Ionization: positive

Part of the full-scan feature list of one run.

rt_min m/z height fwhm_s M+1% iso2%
18.78 471.803 5.1e0 3 - -
18.79 185.987 5.4e0 4 - -
18.79 315.831 4.1e0 5 - -
18.80 179.090 3.6e0 6 - -
18.81 385.809 4.1e0 5 - -
18.81 114.970 1.9e1 2 - -
18.81 139.988 1.5e1 5 - -
18.81 368.811 3.0e0 6 - -
18.82 112.958 4.1e0 4 - -
18.84 129.048 1.2e1 9 - -
18.85 145.939 3.3e1 6 - -
18.85 102.096 6.2e0 3 - -
18.85 130.001 6.1e0 3 - -
18.86 313.064 3.0e0 4 - -
18.87 113.966 5.0e1 8 - -
18.87 139.962 3.0e1 9 - -
18.88 118.945 6.8e1 5 - -
18.88 108.968 4.1e0 4 - -
18.89 129.951 2.0e0 4 - -
18.90 276.903 6.1e0 4 - -
18.91 101.045 1.1e1 12 - -
18.92 111.969 7.1e0 6 - -
18.92 144.945 1.1e1 4 - -
18.92 328.874 4.1e0 3 - -
18.92 413.266 2.0e0 5 - -
18.93 107.966 1.2e1 4 - -
18.93 154.962 1.1e1 5 - -
18.94 130.972 6.0e1 7 - -
18.94 119.072 4.1e0 6 - -
18.95 523.694 3.0e0 6 - -
18.96 156.964 1.1e1 4 - -
18.96 236.942 9.1e0 6 - -
18.97 133.954 4.1e0 4 - -
18.98 249.046 6.1e0 3 - -
18.99 186.949 3.1e1 7 - -
18.99 170.899 4.4e0 4 - -
19.00 238.906 4.1e0 4 - -
19.01 107.957 2.2e1 7 - -
19.01 102.012 5.1e0 5 - -
19.02 303.887 7.1e0 4 - -
19.03 139.024 1.7e1 9 - -
19.04 147.056 5.1e0 3 - -
19.05 186.959 5.8e1 4 - -
19.05 116.952 6.1e0 2 - -
19.06 113.966 3.9e1 5 - -
19.06 188.991 5.1e0 4 - -
19.07 100.928 1.4e1 5 - -
19.07 241.884 1.1e1 4 - -
19.08 102.091 8.1e0 3 - -
19.08 147.049 3.0e0 4 - -
19.09 140.992 1.1e1 4 - -
19.10 128.949 2.2e1 4 - -
19.10 159.988 9.6e0 6 - -
19.10 102.018 6.8e0 3 - -
19.10 172.984 4.1e0 2 - -
19.11 118.948 5.8e1 4 - -
19.11 665.622 3.0e0 4 - -
19.12 471.792 3.0e0 6 - -
19.13 137.973 5.1e0 4 - -
19.13 143.161 2.0e0 5 - -
19.14 297.091 9.8e0 3 - -
19.14 106.991 8.1e0 5 - -
19.15 579.734 2.0e0 4 - -
19.16 111.032 1.7e1 13 - -
19.17 130.971 5.5e1 17 - -
19.18 117.936 3.2e1 3 - -
19.18 201.002 4.1e0 4 - -
19.18 155.023 3.0e0 6 - -
19.19 143.964 4.4e1 9 - -
19.20 355.850 7.1e0 5 - -
19.20 118.947 6.0e1 3 - -
19.20 145.951 3.5e1 4 - -
19.20 145.926 2.2e1 7 - -
19.22 101.046 7.1e0 7 - -
19.22 140.951 3.0e0 4 - -
19.22 101.946 2.0e0 5 - -
19.24 117.930 2.8e1 4 - -
19.24 159.964 1.8e1 8 - -
19.24 422.797 3.0e0 4 - -
19.25 117.941 2.8e1 4 - -
19.25 107.955 2.3e1 9 - -
19.25 113.972 2.1e1 4 - -
19.26 151.957 5.1e0 4 - -
19.26 426.776 2.0e0 3 - -
19.27 385.829 3.0e0 5 - -
19.27 425.796 2.0e0 4 - -
19.28 287.910 5.1e0 8 - -
19.28 120.022 3.0e0 6 - -
19.29 142.959 2.9e1 7 - -
19.33 102.015 6.1e0 9 - -
19.36 146.938 2.2e1 3 - -
19.37 142.710 2.0e0 5 - -
19.39 209.980 2.0e0 4 - -
19.40 153.952 6.1e0 5 - -
19.40 131.953 4.1e0 3 - -
19.41 111.029 1.5e1 3 - -
19.41 193.937 1.5e1 4 - -
19.42 142.794 2.0e0 3 - -
